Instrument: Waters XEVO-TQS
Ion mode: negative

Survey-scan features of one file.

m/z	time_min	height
539.756	6.97	1.2e8
540.780	6.97	1.2e8
540.844	6.97	1.2e8
540.908	6.97	1.0e8
540.972	6.97	9.0e7
541.036	6.97	8.4e7
541.100	6.97	7.9e7
541.356	6.97	7.8e7
541.164	6.97	7.5e7
541.420	6.97	7.5e7
541.293	6.97	7.4e7
480.022	6.97	6.0e7
480.215	6.97	5.9e7
480.343	6.97	5.3e7
277.248	7.48	4.9e7
277.056	7.48	4.6e7
277.120	7.48	4.5e7
276.992	7.48	4.1e7
276.928	7.48	4.1e7
568.118	7.51	9.8e7
568.310	7.51	9.6e7
568.374	7.51	9.6e7
568.438	7.51	9.1e7
568.182	7.51	9.1e7
568.246	7.51	9.0e7
568.502	7.51	8.9e7
568.054	7.51	8.9e7
567.990	7.51	8.3e7
567.926	7.51	8.2e7
568.566	7.51	7.4e7
568.630	7.51	6.8e7
568.694	7.51	6.7e7
567.862	7.51	6.4e7
568.758	7.51	6.0e7
568.822	7.51	5.3e7
568.886	7.51	4.9e7
567.797	7.51	4.7e7
568.950	7.51	4.0e7
276.800	7.51	3.6e7
569.334	7.51	3.5e7
569.270	7.51	3.5e7
802.557	7.58	6.1e7
802.685	7.58	5.2e7
802.045	7.58	4.2e7
802.813	7.58	4.0e7
802.941	7.58	3.4e7
802.493	7.61	6.6e7
802.109	7.61	5.2e7
802.173	7.61	5.1e7
803.069	7.61	3.6e7
803.325	7.61	3.5e7
326.551	7.65	6.6e7
327.128	7.68	1.3e8
326.871	7.68	1.3e8
326.936	7.68	1.3e8
327.064	7.68	1.3e8
253.364	7.68	4.2e7
803.197	7.71	3.7e7
302.732	7.75	1.3e8
302.796	7.75	1.3e8
302.860	7.75	1.3e8
302.924	7.75	1.3e8
302.988	7.75	1.3e8
303.052	7.75	1.3e8
303.116	7.75	1.3e8
303.181	7.75	1.3e8
303.245	7.75	1.3e8
303.309	7.75	1.3e8
303.373	7.75	1.3e8
303.437	7.75	1.3e8
303.501	7.75	1.3e8
303.565	7.75	1.3e8
803.005	7.75	3.5e7
279.489	7.82	1.3e8
279.553	7.82	1.3e8
279.617	7.82	1.3e8
279.681	7.82	1.3e8
279.425	7.82	1.3e8
279.361	7.82	1.3e8
278.721	7.82	1.3e8
278.785	7.82	1.3e8
278.849	7.82	1.3e8
278.913	7.82	1.3e8
278.977	7.82	1.3e8
279.041	7.82	1.3e8
279.105	7.82	1.3e8
279.169	7.82	1.3e8
279.233	7.82	1.3e8
279.297	7.82	1.3e8
329.048	7.82	1.3e8
329.305	7.82	1.3e8
329.177	7.82	1.3e8
329.113	7.82	1.3e8
278.657	7.82	1.3e8
329.369	7.82	1.3e8
328.984	7.82	1.2e8
328.920	7.82	1.2e8
329.241	7.82	1.2e8
329.433	7.82	1.2e8
329.497	7.82	1.1e8
